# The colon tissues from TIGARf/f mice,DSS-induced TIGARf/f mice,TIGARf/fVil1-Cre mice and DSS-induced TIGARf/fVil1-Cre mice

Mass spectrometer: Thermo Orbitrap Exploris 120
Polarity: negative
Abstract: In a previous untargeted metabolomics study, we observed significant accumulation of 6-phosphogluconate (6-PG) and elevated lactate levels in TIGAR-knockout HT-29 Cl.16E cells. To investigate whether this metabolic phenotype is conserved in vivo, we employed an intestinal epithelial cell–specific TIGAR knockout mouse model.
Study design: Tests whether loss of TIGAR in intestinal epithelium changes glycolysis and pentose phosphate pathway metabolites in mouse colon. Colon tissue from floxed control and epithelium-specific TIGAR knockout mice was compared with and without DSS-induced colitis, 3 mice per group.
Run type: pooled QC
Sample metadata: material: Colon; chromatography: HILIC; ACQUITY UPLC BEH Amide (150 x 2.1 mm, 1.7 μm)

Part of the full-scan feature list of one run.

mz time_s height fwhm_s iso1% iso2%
203.845 198 1.4e5 11 - -
308.005 198 1.1e5 3 - -
185.011 198 1.1e5 13 - -
240.902 198 1.0e5 10 - -
171.885 198 8.1e5 19 - -
165.837 198 4.7e5 35 - -
163.840 198 4.4e5 34 - -
173.882 198 3.0e5 8 - -
182.930 198 1.5e5 27 - -
257.078 199 4.3e5 4 - -
243.800 199 1.2e5 17 - -
249.088 200 1.9e5 5 - -
179.956 200 1.2e5 25 - -
398.982 200 1.3e5 10 - -
171.874 200 1.1e5 72 - -
202.072 201 7.5e5 3 - -
112.040 201 2.4e5 3 - -
196.011 201 1.5e5 3 - -
456.995 201 1.3e5 7 - -
238.049 201 1.2e5 3 - -
195.933 201 3.9e5 12 - -
121.944 201 2.8e5 44 - -
198.908 201 1.9e5 9 - -
95.025 201 1.2e5 41 - -
305.023 202 1.8e5 11 - -
164.839 202 1.1e5 16 - -
218.031 202 1.1e5 8 - -
162.843 202 1.1e5 15 - -
189.861 203 3.3e5 19 - -
167.878 203 2.7e5 110 - -
268.911 203 1.8e5 8 - -
197.930 203 1.6e5 12 - -
94.925 203 1.5e5 35 - -
232.965 203 1.1e5 14 - -
225.995 203 1.0e5 7 - -
128.072 203 1.0e5 6 - -
93.021 203 9.1e5 3 - -
266.915 203 5.5e5 7 - -
135.042 203 2.5e5 5 - -
127.999 203 2.0e5 7 - -
161.022 203 1.2e5 10 - -
121.016 203 1.2e5 4 - -
199.902 203 1.1e5 8 - -
200.905 203 1.1e5 11 - -
197.906 204 2.4e5 10 - -
168.914 204 1.2e5 33 - -
231.944 205 1.7e5 13 - -
193.854 205 1.1e5 17 - -
247.892 205 6.5e5 10 - -
246.895 206 1.9e5 9 - -
99.009 207 1.1e5 7 - -
245.987 208 1.3e5 5 - -
134.895 209 2.7e5 8 - -
124.040 209 2.5e5 6 - -
161.009 209 1.7e5 5 - -
227.075 209 1.0e5 11 - -
226.072 212 4.3e5 11 - -
154.051 212 4.2e5 11 - -
129.056 212 3.9e5 3 - -
214.783 212 3.5e5 25 - -
119.024 212 1.2e5 15 - -
166.051 212 1.0e5 13 - -
110.061 212 9.8e4 7 - -
93.021 212 9.2e5 7 - -
117.021 212 1.1e5 9 - -
115.040 213 4.2e5 7 - -
408.114 213 2.7e5 3 - -
218.778 213 1.8e5 23 - -
303.233 213 4.4e5 3 24 -
596.357 214 1.1e5 5 - -
234.914 214 1.7e5 3 - -
484.364 214 1.3e5 2 - -
369.227 214 1.1e5 7 - -
555.273 215 3.4e5 2 33 -
223.798 215 3.1e5 7 - -
123.902 215 3.0e5 39 - -
191.083 215 2.8e5 3 - -
225.796 215 1.8e5 5 - -
178.815 215 1.0e5 11 - -
418.096 216 8.9e5 5 16 -
279.233 216 7.7e5 4 15 -
94.981 216 3.4e5 23 - -
556.304 216 2.5e5 5 31 -
305.107 216 2.5e5 12 - -
278.078 216 2.0e5 4 - -
221.801 216 2.0e5 7 - -
425.105 216 1.9e5 4 - -
421.110 216 1.8e5 2 - -
236.068 216 1.5e5 3 - -
115.999 216 1.4e5 4 - -
531.273 216 1.1e5 2 24 -
390.115 216 1.1e5 4 - -
468.093 216 1.1e5 9 - -
389.120 216 1.0e5 2 - -
155.874 216 1.0e5 8 - -
204.124 217 1.7e5 3 - -
552.273 217 6.1e5 5 31 -
458.348 217 1.3e5 4 - -
242.213 217 1.0e5 4 - -
509.288 218 1.4e5 6 23 -
